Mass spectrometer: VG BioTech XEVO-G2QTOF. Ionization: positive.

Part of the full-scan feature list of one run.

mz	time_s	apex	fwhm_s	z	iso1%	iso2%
107.084	209	4.3e2	11	-	-	-
389.218	209	4.2e2	7	-	-	-
165.091	209	3.6e2	12	-	-	-
130.050	209	3.4e2	8	-	-	-
171.115	209	3.0e2	4	-	-	-
145.102	209	2.7e2	17	-	-	-
650.219	209	2.7e2	18	-	-	-
109.102	209	2.2e2	11	-	-	-
483.193	209	1.5e2	14	-	-	-
145.047	211	5.4e2	7	-	-	-
734.335	211	3.7e2	10	-	-	-
443.228	211	3.7e2	7	-	-	-
670.252	211	1.9e2	9	-	-	-
121.063	211	1.4e2	7	-	-	-
627.146	214	5.2e2	5	-	-	-
125.096	214	1.8e2	18	-	-	-
127.075	214	1.4e2	6	-	-	-
623.222	214	1.3e2	9	-	-	-
330.135	215	5.1e2	8	-	-	-
627.164	215	3.4e2	12	-	-	-
158.002	215	3.2e2	16	-	-	-
357.136	215	2.4e2	9	-	-	-
193.122	215	2.3e2	29	-	-	-
531.146	215	2.2e2	6	-	-	-
531.167	215	1.6e2	8	-	-	-
606.253	215	1.5e2	9	-	-	-
694.224	215	1.5e2	8	-	-	-
303.134	215	1.4e2	6	-	-	-
636.238	216	4.1e2	7	-	-	-
889.231	216	2.4e2	8	-	-	-
569.201	216	2.1e2	7	-	-	-
781.233	217	5.3e2	5	-	-	-
549.251	217	5.2e2	8	-	-	-
409.123	217	4.9e2	11	-	-	-
371.207	217	3.2e2	7	-	-	-
167.068	217	2.5e2	10	-	-	-
726.264	217	2.4e2	11	-	-	-
804.212	217	2.4e2	5	-	-	-
525.207	217	1.9e2	4	-	-	-
183.104	217	1.8e2	12	-	-	-
267.117	217	1.5e2	14	-	-	-
504.182	218	5.6e2	4	-	-	-
133.100	218	5.2e2	5	-	-	-
368.176	218	4.0e2	4	-	-	-
427.169	218	3.4e2	18	-	-	-
209.081	218	1.6e2	19	-	-	-
167.072	218	3.2e2	15	-	-	-
155.105	218	3.1e2	8	-	-	-
181.085	218	2.2e2	12	-	-	-
182.985	218	1.7e2	10	-	-	-
193.084	218	1.6e2	7	-	-	-
111.019	218	1.4e2	10	-	-	-
139.038	219	3.8e2	9	-	-	-
688.254	219	3.0e2	7	-	-	-
637.230	219	2.0e2	10	-	-	-
586.249	219	2.0e2	7	-	-	-
695.254	219	1.5e2	6	-	-	-
604.245	219	1.5e2	8	-	-	-
183.137	222	6.0e2	10	-	-	-
775.278	222	4.2e2	13	-	-	-
110.019	222	3.7e2	9	-	-	-
451.125	222	3.7e2	6	-	-	-
169.122	222	3.6e2	15	-	-	-
161.128	222	2.7e2	6	-	-	-
239.129	222	2.5e2	9	-	-	-
678.257	222	2.1e2	14	-	-	-
480.170	222	2.1e2	8	-	-	-
455.133	223	5.7e2	7	-	-	-
227.166	223	5.3e2	15	-	-	-
208.142	223	5.0e2	16	-	-	-
588.261	223	4.2e2	8	-	-	-
549.164	223	4.0e2	12	-	-	-
434.200	223	3.1e2	8	-	-	-
205.121	223	2.3e2	7	-	-	-
251.128	224	4.6e2	5	-	-	-
171.021	224	4.6e2	8	-	-	-
233.122	224	3.7e2	13	-	-	-
404.229	224	2.8e2	4	-	-	-
937.336	224	1.6e2	19	-	-	-
123.115	224	1.4e2	9	-	-	-
119.088	224	1.4e2	11	-	-	-
524.205	224	1.3e2	11	-	-	-
177.126	225	4.4e2	7	-	-	-
233.117	225	4.2e2	13	-	-	-
241.141	225	3.2e2	4	-	-	-
695.228	225	2.4e2	4	-	-	-
623.227	225	2.4e2	15	-	-	-
401.173	225	2.4e2	10	-	-	-
495.186	225	2.3e2	7	-	-	-
137.061	225	2.0e2	22	-	-	-
130.008	225	1.8e2	32	-	-	-
163.073	225	1.7e2	12	-	-	-
251.165	225	1.7e2	12	-	-	-
209.118	226	5.7e2	8	-	-	-
435.167	226	4.7e2	10	-	-	-
355.100	226	4.4e2	21	-	-	-
618.243	226	4.2e2	5	-	-	-
707.248	226	2.3e2	8	-	-	-
509.186	226	1.4e2	12	-	-	-
107.085	227	6.0e2	6	-	-	-
